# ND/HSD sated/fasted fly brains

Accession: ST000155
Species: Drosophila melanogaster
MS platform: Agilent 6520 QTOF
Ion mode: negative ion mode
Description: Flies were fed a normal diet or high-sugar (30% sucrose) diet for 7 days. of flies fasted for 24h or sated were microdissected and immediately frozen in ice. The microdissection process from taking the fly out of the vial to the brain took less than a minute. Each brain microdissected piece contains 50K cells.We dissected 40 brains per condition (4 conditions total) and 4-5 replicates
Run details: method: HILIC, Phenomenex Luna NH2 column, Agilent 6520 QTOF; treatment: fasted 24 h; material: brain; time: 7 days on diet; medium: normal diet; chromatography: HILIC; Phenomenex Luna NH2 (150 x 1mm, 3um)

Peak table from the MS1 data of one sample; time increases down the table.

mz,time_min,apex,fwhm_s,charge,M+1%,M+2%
248.972,20.46,1.4e3,16,-,-,-
351.856,20.46,1.1e3,8,-,-,-
255.233,20.46,1.0e3,17,-,-,-
456.831,20.46,9.4e2,10,-,-,-
430.830,20.46,8.4e2,12,-,-,-
181.013,20.48,9.1e2,10,-,-,-
373.860,20.48,7.4e2,22,-,-,-
210.913,20.50,1.7e3,21,-,-,-
187.001,20.50,1.1e3,9,-,-,-
171.139,20.50,9.3e2,35,-,-,-
134.972,20.50,8.2e2,18,-,-,-
956.971,20.55,8.6e2,26,-,-,-
176.979,20.55,7.5e2,15,-,-,-
293.893,20.58,1.2e3,12,-,-,-
198.953,20.58,8.8e2,11,-,-,-
254.956,20.58,7.7e2,16,-,-,-
314.893,20.60,9.8e2,9,-,-,-
272.087,20.60,8.0e2,14,-,-,-
330.899,20.61,1.5e3,8,-,-,-
254.911,20.61,1.1e3,16,-,-,-
318.884,20.61,8.1e2,23,-,-,-
370.019,20.63,2.4e3,11,1,23,-
384.033,20.63,1.7e3,9,-,-,-
675.089,20.63,9.4e2,12,-,-,-
595.979,20.63,7.7e2,9,-,-,-
440.027,20.65,1.9e3,10,-,-,-
400.006,20.65,1.4e3,9,-,-,-
518.005,20.65,1.3e3,6,1,30,-
401.995,20.65,1.2e3,9,-,-,-
338.053,20.65,1.0e3,12,-,-,-
739.029,20.65,9.4e2,9,1,35,-
385.032,20.65,9.2e2,13,-,-,-
208.070,20.65,7.8e2,29,-,-,-
518.002,20.66,1.0e3,11,1,36,-
334.873,20.66,7.6e2,9,-,-,-
260.917,20.66,7.4e2,11,-,-,-
329.027,20.66,7.2e2,8,-,-,-
186.985,20.73,9.1e2,12,-,-,-
334.869,20.73,7.0e2,9,-,-,-
214.917,20.78,1.3e3,17,-,-,-
374.857,20.78,8.5e2,38,-,-,-
137.937,20.80,9.3e2,32,-,-,-
173.078,20.81,8.7e2,16,-,-,-
176.976,20.81,8.2e2,5,-,-,-
257.924,20.85,1.5e3,68,-,-,-
176.933,20.86,1.5e3,27,-,-,-
259.922,20.86,1.0e3,35,-,-,-
254.908,20.86,9.2e2,7,-,-,-
329.031,20.86,8.3e2,13,-,-,-
371.866,20.86,7.3e2,24,-,-,-
134.972,20.88,8.6e2,47,-,-,-
332.110,20.91,7.8e2,9,-,-,-
174.045,20.91,6.9e2,16,-,-,-
275.091,20.93,9.6e2,9,-,-,-
254.958,20.96,9.1e2,15,-,-,-
261.071,20.98,8.0e2,10,-,-,-
416.959,21.00,7.0e2,49,-,-,-
233.045,21.03,7.4e2,10,-,-,-
1030.016,21.03,7.1e2,13,-,-,-
115.076,21.03,6.9e2,55,-,-,-
430.833,21.05,1.2e3,35,-,-,-
598.980,21.08,1.4e3,9,1,34,-
562.958,21.08,1.0e3,9,-,-,-
350.851,21.08,1.0e3,12,-,-,-
401.991,21.08,8.8e2,13,-,-,-
408.873,21.08,7.7e2,9,-,-,-
384.994,21.10,2.0e3,10,-,-,-
658.947,21.10,1.4e3,9,1,31,-
254.907,21.10,1.3e3,9,-,-,-
255.233,21.10,1.2e3,60,-,-,-
59.015,21.10,8.2e2,5,-,-,-
338.053,21.10,8.0e2,10,-,-,-
135.031,21.10,7.0e2,10,-,-,-
407.003,21.11,1.4e3,11,-,-,-
416.871,21.13,9.4e2,8,-,-,-
371.870,21.13,7.8e2,22,-,-,-
578.814,21.15,1.3e3,43,-,-,-
458.827,21.15,7.9e2,32,-,-,-
1030.009,21.16,9.5e2,8,-,-,-
358.881,21.18,8.1e2,15,-,-,-
270.884,21.20,1.7e3,17,-,-,-
254.909,21.20,1.4e3,7,-,-,-
354.858,21.20,7.1e2,7,-,-,-
314.890,21.21,8.1e2,14,-,-,-
173.110,21.21,7.4e2,13,-,-,-
254.954,21.21,7.0e2,8,-,-,-
214.917,21.23,1.5e3,29,-,-,-
311.902,21.23,8.5e2,22,-,-,-
165.135,21.25,1.3e3,52,-,-,-
552.815,21.25,1.1e3,43,-,-,-
318.886,21.25,9.3e2,13,-,-,-
294.888,21.26,1.9e3,15,-,-,-
254.959,21.26,7.2e2,13,-,-,-
138.939,21.30,1.4e3,122,-,-,-
176.982,21.30,9.5e2,19,-,-,-
114.927,21.33,1.5e3,30,-,-,-
288.911,21.36,1.4e3,17,-,-,-
594.774,21.36,8.2e2,55,-,-,-
358.878,21.36,8.1e2,10,-,-,-
208.069,21.36,8.0e2,10,-,-,-
275.018,21.38,2.3e3,10,-,-,-
176.046,21.38,1.1e3,95,-,-,-
374.855,21.40,9.7e2,18,-,-,-
956.974,21.40,9.4e2,156,-,-,-
457.831,21.43,1.0e3,35,-,-,-
364.890,21.43,9.4e2,33,-,-,-
372.862,21.45,1.5e3,30,-,-,-
439.875,21.45,9.8e2,49,-,-,-
416.867,21.45,8.9e2,61,-,-,-
371.867,21.45,8.2e2,13,-,-,-
353.858,21.45,7.0e2,70,-,-,-
996.012,21.46,1.3e3,30,1,29,-
1000.926,21.46,1.1e3,71,-,-,-
1002.921,21.46,1.0e3,85,-,-,-
186.981,21.46,9.5e2,9,-,-,-
358.881,21.46,7.8e2,6,-,-,-
212.913,21.48,9.0e2,9,-,-,-
477.840,21.48,8.7e2,29,-,-,-
415.872,21.48,8.0e2,38,-,-,-
983.999,21.48,7.7e2,31,-,-,-
257.922,21.50,1.8e3,11,-,-,-
291.084,21.50,7.1e2,12,-,-,-
208.934,21.51,2.1e3,54,-,-,-
318.888,21.51,1.2e3,14,-,-,-
374.856,21.53,7.4e2,10,-,-,-
260.918,21.55,9.7e2,24,-,-,-
152.932,21.55,7.2e2,34,-,-,-
430.837,21.58,1.2e3,41,-,-,-
742.068,21.61,1.0e3,10,-,-,-
141.017,21.61,8.0e2,55,-,-,-
350.852,21.63,7.9e2,5,-,-,-
150.939,21.65,1.2e3,10,-,-,-
330.898,21.65,1.1e3,9,-,-,-
212.910,21.65,1.0e3,21,-,-,-
380.905,21.65,9.3e2,51,-,-,-
294.889,21.66,1.7e3,9,-,-,-
137.936,21.66,1.2e3,32,-,-,-
451.952,21.66,7.6e2,6,-,-,-
233.047,21.66,7.4e2,18,-,-,-
417.097,21.68,2.3e3,15,-,-,-
199.044,21.68,2.2e3,12,-,-,-
458.966,21.68,9.5e2,18,-,-,-
248.974,21.68,8.4e2,17,-,-,-
161.019,21.68,7.9e2,9,-,-,-
195.936,21.68,7.2e2,14,-,-,-
350.848,21.68,7.1e2,13,-,-,-
193.031,21.70,7.4e2,9,-,-,-
192.904,21.71,2.5e3,71,-,-,-
534.943,21.71,1.9e3,19,-,-,-
371.974,21.73,2.3e3,17,-,-,-
455.970,21.73,1.8e3,16,-,-,-
152.045,21.73,1.5e3,15,-,-,-
293.997,21.73,1.3e3,16,-,-,-
198.953,21.73,1.1e3,27,-,-,-
150.937,21.73,1.1e3,15,-,-,-
314.891,21.73,8.6e2,7,-,-,-
411.076,21.73,8.4e2,12,-,-,-
416.102,21.73,8.0e2,13,-,-,-
71.033,21.73,7.8e2,9,-,-,-
179.029,21.75,2.2e3,12,-,-,-
450.947,21.75,2.0e3,17,-,-,-
90.019,21.75,1.4e3,12,-,-,-
89.044,21.75,1.3e3,12,-,-,-
255.234,21.75,1.1e3,38,-,-,-
176.980,21.75,1.1e3,38,-,-,-
371.867,21.75,9.6e2,11,-,-,-
508.948,21.76,1.4e3,14,-,-,-
260.919,21.76,1.0e3,40,-,-,-
254.959,21.76,8.7e2,18,-,-,-
270.928,21.76,8.5e2,7,-,-,-
586.925,21.76,8.5e2,12,-,-,-
174.056,21.76,7.4e2,52,-,-,-
205.035,21.78,1.7e3,13,-,-,-
416.868,21.78,1.0e3,41,-,-,-
374.854,21.78,7.6e2,13,-,-,-
431.114,21.78,7.5e2,13,-,-,-
259.921,21.80,1.4e3,70,-,-,-
254.909,21.80,1.2e3,44,-,-,-
129.019,21.80,1.2e3,20,-,-,-
293.994,21.80,1.0e3,7,-,-,-
314.887,21.83,8.7e2,10,-,-,-
186.978,21.84,1.0e3,11,-,-,-
612.924,21.88,6.9e2,21,-,-,-
354.855,21.89,9.6e2,33,-,-,-
184.985,21.93,1.8e3,20,-,-,-
176.929,21.93,9.3e2,8,-,-,-
390.866,21.94,8.8e2,21,-,-,-
441.871,21.96,7.9e2,83,-,-,-
477.835,21.96,7.2e2,9,-,-,-
212.912,21.98,8.5e2,10,-,-,-
374.858,21.98,8.2e2,16,-,-,-
330.902,22.01,1.2e3,12,-,-,-
314.893,22.01,9.4e2,11,-,-,-
233.045,22.03,7.4e2,17,-,-,-
413.823,22.13,7.8e2,8,-,-,-
430.831,22.14,1.1e3,9,-,-,-
260.921,22.14,8.5e2,19,-,-,-
500.838,22.18,1.3e3,60,-,-,-
497.898,22.18,7.4e2,11,-,-,-
149.968,22.19,1.7e3,10,-,-,-
186.977,22.19,1.0e3,8,-,-,-
657.797,22.21,7.1e2,16,-,-,-
78.960,22.23,2.1e3,11,-,-,-
227.946,22.23,1.8e3,12,-,-,-
479.888,22.23,1.8e3,12,-,-,-
212.911,22.26,9.8e2,7,-,-,-
173.076,22.26,9.5e2,6,-,-,-
150.942,22.28,8.9e2,12,-,-,-
288.912,22.31,1.1e3,7,-,-,-
254.959,22.33,8.5e2,8,-,-,-
176.981,22.36,7.8e2,21,-,-,-
288.908,22.38,1.5e3,17,-,-,-
490.799,22.38,1.1e3,45,-,-,-
314.898,22.39,8.7e2,11,-,-,-
272.881,22.41,1.3e3,48,-,-,-
1030.011,22.41,1.2e3,11,-,-,-
390.866,22.41,1.0e3,19,-,-,-
255.233,22.41,9.9e2,35,-,-,-
306.077,22.41,9.7e2,15,-,-,-
413.874,22.41,9.0e2,7,-,-,-
533.813,22.41,8.4e2,43,-,-,-
596.815,22.44,8.2e2,15,-,-,-
535.809,22.46,1.8e3,49,-,-,-
288.912,22.48,1.7e3,21,-,-,-
477.839,22.48,9.6e2,24,-,-,-
364.892,22.48,8.9e2,16,-,-,-
94.982,22.48,8.1e2,7,-,-,-
380.904,22.49,1.8e3,46,-,-,-
259.920,22.49,1.5e3,14,-,-,-
134.974,22.49,8.9e2,13,-,-,-
287.913,22.49,8.4e2,37,-,-,-
399.863,22.51,1.1e3,27,-,-,-
1000.915,22.51,1.1e3,9,-,-,-
150.938,22.51,9.3e2,37,-,-,-
288.909,22.53,1.8e3,10,-,-,-
416.870,22.53,1.2e3,38,-,-,-
354.854,22.53,1.2e3,41,-,-,-
442.868,22.53,1.1e3,49,-,-,-
212.913,22.53,1.0e3,63,-,-,-
637.785,22.53,7.1e2,13,-,-,-
196.906,22.54,1.3e3,13,-,-,-
176.045,22.54,8.5e2,50,-,-,-
198.957,22.54,8.3e2,15,-,-,-
141.019,22.54,7.9e2,11,-,-,-
233.050,22.56,8.9e2,7,-,-,-
379.908,22.56,7.3e2,33,-,-,-
330.899,22.58,1.7e3,8,-,-,-
517.850,22.58,1.6e3,23,-,-,-
656.794,22.58,1.5e3,34,-,-,-
272.878,22.58,1.2e3,13,-,-,-
343.996,22.61,1.9e3,65,-,-,-
390.862,22.61,1.5e3,5,-,-,-
134.972,22.61,9.7e2,37,-,-,-
208.071,22.61,8.7e2,19,-,-,-
537.805,22.61,7.0e2,63,-,-,-
358.879,22.63,1.3e3,74,-,-,-
371.868,22.64,9.7e2,48,-,-,-
313.899,22.64,7.3e2,52,-,-,-
198.953,22.66,9.1e2,20,-,-,-
186.977,22.66,8.8e2,32,-,-,-
196.932,22.66,7.8e2,9,-,-,-
428.030,22.66,7.0e2,10,-,-,-
116.026,22.66,6.9e2,18,-,-,-
252.923,22.69,1.7e3,25,-,-,-
448.003,22.71,1.3e3,12,-,-,-
138.938,22.71,1.3e3,23,-,-,-
478.995,22.71,7.6e2,12,-,-,-
983.999,22.73,9.9e2,5,-,-,-
463.020,22.73,9.1e2,11,-,-,-
499.841,22.73,8.4e2,33,-,-,-
463.975,22.73,7.2e2,13,-,-,-
519.015,22.74,1.5e3,11,-,-,-
504.000,22.74,1.5e3,12,-,-,-
291.084,22.74,1.4e3,16,-,-,-
596.818,22.74,9.1e2,5,-,-,-
390.869,22.76,1.4e3,68,-,-,-
255.235,22.76,7.2e2,7,-,-,-
700.796,22.76,7.0e2,20,-,-,-
463.981,22.76,7.0e2,6,-,-,-
477.839,22.78,1.1e3,24,-,-,-
413.875,22.78,9.8e2,9,-,-,-
379.910,22.79,7.6e2,12,-,-,-
413.826,22.81,1.2e3,9,-,-,-
967.999,22.81,8.2e2,66,-,-,-
691.978,22.83,1.5e3,6,-,-,-
1002.925,22.83,1.3e3,27,-,-,-
288.907,22.83,1.2e3,6,-,-,-
1000.922,22.83,1.1e3,56,-,-,-
399.860,22.84,9.8e2,6,-,-,-
314.893,22.86,1.1e3,39,-,-,-
257.924,22.88,2.1e3,54,-,-,-
141.016,22.89,7.2e2,40,-,-,-
121.132,22.91,7.3e2,10,-,-,-
254.910,22.93,1.9e3,11,-,-,-
372.863,22.93,1.6e3,64,-,-,-
235.917,22.93,8.4e2,10,-,-,-
416.875,22.94,1.0e3,7,-,-,-
554.814,22.94,8.9e2,106,1,48,-
456.972,22.94,7.4e2,11,-,-,-
517.037,22.96,2.1e3,23,1,45,-
196.906,22.96,1.4e3,22,-,-,-
306.080,22.96,1.0e3,4,-,-,-
343.073,22.98,1.9e3,25,-,-,-
272.880,22.98,1.2e3,34,-,-,-
379.906,22.98,7.6e2,15,-,-,-
176.980,22.99,9.5e2,31,-,-,-
371.872,22.99,7.4e2,5,-,-,-
432.826,23.01,8.4e2,31,-,-,-
956.979,23.01,8.1e2,8,-,-,-
640.781,23.01,7.4e2,59,-,-,-
270.880,23.06,2.1e3,14,-,-,-
413.877,23.06,1.1e3,9,-,-,-
306.076,23.06,9.2e2,65,-,-,-
150.941,23.06,7.9e2,21,-,-,-
270.932,23.06,7.6e2,10,-,-,-
192.903,23.08,2.0e3,21,-,-,-
580.809,23.08,1.2e3,9,-,-,-
596.806,23.08,8.6e2,16,-,-,-
143.107,23.08,7.6e2,14,-,-,-
233.047,23.08,7.4e2,7,-,-,-
176.934,23.09,1.4e3,22,-,-,-
155.062,23.09,9.4e2,20,-,-,-
254.958,23.09,9.0e2,26,-,-,-
358.880,23.11,1.1e3,19,1,36,-
176.046,23.11,9.3e2,47,-,-,-
150.938,23.11,8.9e2,9,-,-,-
734.769,23.11,8.2e2,62,-,-,-
196.932,23.11,7.8e2,7,-,-,-
252.924,23.13,1.7e3,31,-,-,-
658.790,23.13,9.2e2,39,-,-,-
366.889,23.13,7.7e2,10,-,-,-
59.015,23.13,7.3e2,45,-,-,-
681.793,23.14,7.2e2,26,-,-,-
214.914,23.16,1.8e3,33,-,-,-
276.881,23.16,7.7e2,33,-,-,-
332.887,23.16,7.0e2,22,-,-,-
254.952,23.19,7.9e2,12,-,-,-
345.008,23.21,2.3e3,14,-,-,-
358.884,23.21,1.1e3,10,-,-,-
314.897,23.21,9.5e2,19,-,-,-
478.837,23.21,7.9e2,18,-,-,-
374.859,23.26,9.4e2,8,-,-,-
371.869,23.29,1.0e3,34,-,-,-
364.889,23.29,8.9e2,52,-,-,-
516.805,23.29,7.6e2,34,-,-,-
416.868,23.33,1.3e3,22,1,30,-
442.871,23.33,9.9e2,14,-,-,-
254.956,23.34,9.0e2,12,-,-,-
94.981,23.34,7.4e2,53,-,-,-
392.856,23.34,7.2e2,7,-,-,-
157.122,23.36,1.0e3,7,-,-,-
339.895,23.36,9.2e2,112,-,-,-
176.976,23.36,6.9e2,11,-,-,-
306.074,23.38,8.7e2,11,-,-,-
233.043,23.38,8.6e2,9,-,-,-
191.019,23.38,7.8e2,22,-,-,-
330.903,23.39,1.8e3,50,-,-,-
353.861,23.41,1.0e3,10,-,-,-
308.509,23.41,8.9e2,12,-,-,-
230.530,23.43,2.0e3,11,2,30,-
462.067,23.43,1.4e3,13,-,-,-
308.504,23.43,1.1e3,10,-,-,-
657.793,23.44,9.5e2,81,-,-,-
577.820,23.46,1.7e3,85,-,-,-
374.856,23.46,1.0e3,12,-,-,-
150.943,23.46,7.5e2,8,-,-,-
233.045,23.49,7.2e2,11,-,-,-
734.775,23.53,8.4e2,12,-,-,-
637.787,23.56,8.7e2,76,-,-,-
499.842,23.58,1.4e3,78,-,-,-
186.976,23.58,1.2e3,49,-,-,-
150.939,23.58,9.8e2,27,-,-,-
296.880,23.58,7.1e2,5,-,-,-
550.768,23.58,7.1e2,96,-,-,-
318.888,23.59,2.1e3,82,-,-,-
288.911,23.59,1.7e3,53,-,-,-
272.884,23.59,1.2e3,49,-,-,-
354.855,23.59,1.1e3,38,-,-,-
658.794,23.59,1.0e3,14,-,-,-
502.837,23.59,9.6e2,65,-,-,-
198.955,23.59,8.8e2,55,-,-,-
276.929,23.59,8.3e2,5,-,-,-
416.868,23.61,1.3e3,11,1,34,-
655.793,23.61,9.8e2,50,-,-,-
364.889,23.63,1.0e3,37,-,-,-
639.782,23.64,1.1e3,28,-,-,-
212.915,23.64,9.8e2,15,-,-,-
254.954,23.64,9.4e2,13,-,-,-
235.917,23.64,7.5e2,17,-,-,-
176.933,23.66,1.5e3,14,-,-,-
255.234,23.66,9.4e2,32,-,-,-
432.831,23.66,9.0e2,51,-,-,-
275.884,23.66,9.0e2,15,-,-,-
372.969,23.66,8.3e2,42,-,-,-
276.881,23.68,8.6e2,36,-,-,-
350.853,23.68,7.0e2,41,-,-,-
260.920,23.69,1.4e3,81,-,-,-
155.061,23.69,1.0e3,30,-,-,-
176.046,23.69,8.8e2,67,-,-,-
759.766,23.69,7.9e2,40,-,-,-
